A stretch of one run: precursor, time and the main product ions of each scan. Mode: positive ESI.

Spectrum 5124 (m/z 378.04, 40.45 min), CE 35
{"mass_to_charge": [310.91, 309.95, 308.96, 307.99], "rel": [13, 100, 16, 5]}

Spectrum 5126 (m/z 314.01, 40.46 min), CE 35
{"mass_to_charge": [290.78, 274.01, 273.03, 272.13, 271.05], "rel": [15, 12, 100, 18, 3]}

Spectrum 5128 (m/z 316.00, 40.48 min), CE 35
{"mass_to_charge": [292.81, 291.94, 276.06, 275.03, 274.08, 273.06], "rel": [12, 8, 11, 100, 58, 14]}

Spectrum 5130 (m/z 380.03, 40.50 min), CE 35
{"mass_to_charge": [312.93, 311.92, 310.94, 309.93], "rel": [12, 100, 43, 20]}

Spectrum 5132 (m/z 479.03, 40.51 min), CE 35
{"mass_to_charge": [438.86, 437.90, 436.91, 315.15, 314.02, 312.99, 288.87, 273.06, 272.03, 271.04], "rel": [13, 26, 26, 22, 10, 77, 10, 30, 11, 100]}

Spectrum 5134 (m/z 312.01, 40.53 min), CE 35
{"mass_to_charge": [288.83, 272.03, 271.02], "rel": [12, 12, 100]}

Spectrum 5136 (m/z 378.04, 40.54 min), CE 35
{"mass_to_charge": [311.10, 310.00, 309.23, 308.12], "rel": [12, 100, 23, 5]}

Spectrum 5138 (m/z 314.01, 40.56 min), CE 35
{"mass_to_charge": [290.86, 290.18, 273.98, 273.02, 272.03, 270.98], "rel": [12, 5, 14, 100, 16, 4]}

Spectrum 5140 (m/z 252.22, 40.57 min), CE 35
{"mass_to_charge": [208.17, 207.08, 194.94, 175.13, 173.99, 173.01], "rel": [12, 100, 3, 6, 3, 2]}

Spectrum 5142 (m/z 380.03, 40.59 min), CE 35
{"mass_to_charge": [313.01, 311.97, 311.00, 310.00], "rel": [11, 100, 38, 16]}

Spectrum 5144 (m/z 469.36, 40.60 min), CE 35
{"mass_to_charge": [459.41, 458.60, 452.26, 451.17, 450.30, 427.27, 425.23, 423.16, 370.94, 235.22], "rel": [25, 35, 37, 75, 53, 27, 33, 28, 25, 100]}

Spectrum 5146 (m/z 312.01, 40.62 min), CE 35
{"mass_to_charge": [288.82, 271.93, 270.95], "rel": [12, 11, 100]}

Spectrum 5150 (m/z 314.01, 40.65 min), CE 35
{"mass_to_charge": [290.87, 290.19, 274.06, 273.09, 272.28, 271.03], "rel": [11, 4, 10, 100, 18, 4]}

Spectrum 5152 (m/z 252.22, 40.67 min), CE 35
{"mass_to_charge": [235.11, 233.11, 208.08, 207.03, 195.12, 175.08, 174.18, 173.01, 117.15], "rel": [2, 2, 8, 100, 3, 6, 3, 3, 2]}

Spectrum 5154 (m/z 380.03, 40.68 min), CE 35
{"mass_to_charge": [313.04, 311.95, 310.95, 309.95], "rel": [13, 100, 48, 19]}

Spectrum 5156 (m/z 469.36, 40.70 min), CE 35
{"mass_to_charge": [459.26, 452.05, 451.12, 450.25, 444.37, 439.10, 425.10, 423.22, 314.97, 235.27], "rel": [27, 48, 92, 55, 39, 30, 32, 28, 40, 100]}

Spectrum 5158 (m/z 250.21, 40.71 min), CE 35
{"mass_to_charge": [231.06, 175.11, 174.17, 173.06, 117.06, 115.88, 114.93, 101.07], "rel": [6, 6, 11, 100, 12, 2, 31, 6]}

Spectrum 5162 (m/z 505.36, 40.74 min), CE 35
{"mass_to_charge": [487.07, 485.99, 469.07, 459.06, 450.24, 328.25, 310.19, 297.08, 271.21, 236.11], "rel": [62, 50, 21, 54, 22, 19, 26, 21, 100, 29]}

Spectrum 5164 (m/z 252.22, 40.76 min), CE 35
{"mass_to_charge": [235.03, 208.05, 207.05, 195.18, 175.07, 174.04, 173.00], "rel": [3, 9, 100, 3, 6, 3, 3]}

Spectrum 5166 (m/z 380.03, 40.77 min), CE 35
{"mass_to_charge": [312.94, 311.92, 310.94, 309.91], "rel": [14, 100, 44, 27]}

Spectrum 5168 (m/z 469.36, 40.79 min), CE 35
{"mass_to_charge": [458.51, 452.09, 451.02, 450.13, 444.20, 438.37, 437.69, 338.78, 235.19, 184.02], "rel": [50, 73, 69, 88, 100, 70, 48, 35, 68, 90]}

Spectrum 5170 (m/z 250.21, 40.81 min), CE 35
{"mass_to_charge": [230.98, 175.04, 174.14, 172.96, 133.07, 116.98, 116.01, 114.97, 101.02], "rel": [6, 7, 14, 100, 3, 13, 3, 32, 7]}

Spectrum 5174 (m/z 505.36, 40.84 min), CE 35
{"mass_to_charge": [488.04, 487.08, 486.09, 468.16, 459.16, 328.06, 310.29, 271.22, 256.05, 236.05], "rel": [31, 72, 58, 37, 83, 41, 38, 100, 30, 34]}

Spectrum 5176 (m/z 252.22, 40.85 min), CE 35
{"mass_to_charge": [231.44, 208.19, 207.03, 195.19, 175.08, 174.25, 173.08], "rel": [2, 7, 100, 3, 5, 3, 3]}

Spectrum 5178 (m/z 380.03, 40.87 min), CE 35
{"mass_to_charge": [312.89, 311.93, 310.94, 309.92], "rel": [12, 100, 41, 19]}

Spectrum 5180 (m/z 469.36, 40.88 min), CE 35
{"mass_to_charge": [453.31, 451.10, 450.07, 444.30, 438.17, 427.14, 425.18, 338.86, 235.15, 184.14], "rel": [29, 71, 81, 68, 66, 31, 27, 45, 100, 82]}

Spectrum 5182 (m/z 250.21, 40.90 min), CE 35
{"mass_to_charge": [231.15, 174.97, 174.06, 173.06, 117.14, 116.06, 114.96, 100.93], "rel": [4, 8, 11, 100, 11, 2, 29, 7]}

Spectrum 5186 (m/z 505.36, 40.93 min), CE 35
{"mass_to_charge": [488.27, 487.20, 486.03, 485.02, 469.04, 460.12, 459.20, 417.36, 416.39, 271.20], "rel": [13, 23, 28, 12, 9, 15, 24, 13, 10, 100]}

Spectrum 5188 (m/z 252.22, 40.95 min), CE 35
{"mass_to_charge": [235.18, 231.39, 211.01, 208.20, 207.02, 195.14, 175.00, 174.09], "rel": [2, 3, 2, 7, 100, 4, 5, 3]}

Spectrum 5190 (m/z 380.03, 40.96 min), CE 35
{"mass_to_charge": [313.01, 311.92, 310.95, 309.93], "rel": [12, 100, 45, 16]}

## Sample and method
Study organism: Lotus japonicus
MS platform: LTQ-FT (Thermo Fisher Scientific)
Run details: ecotype: B-129; tissue: leaf; organism: Lotus japonicus
Project: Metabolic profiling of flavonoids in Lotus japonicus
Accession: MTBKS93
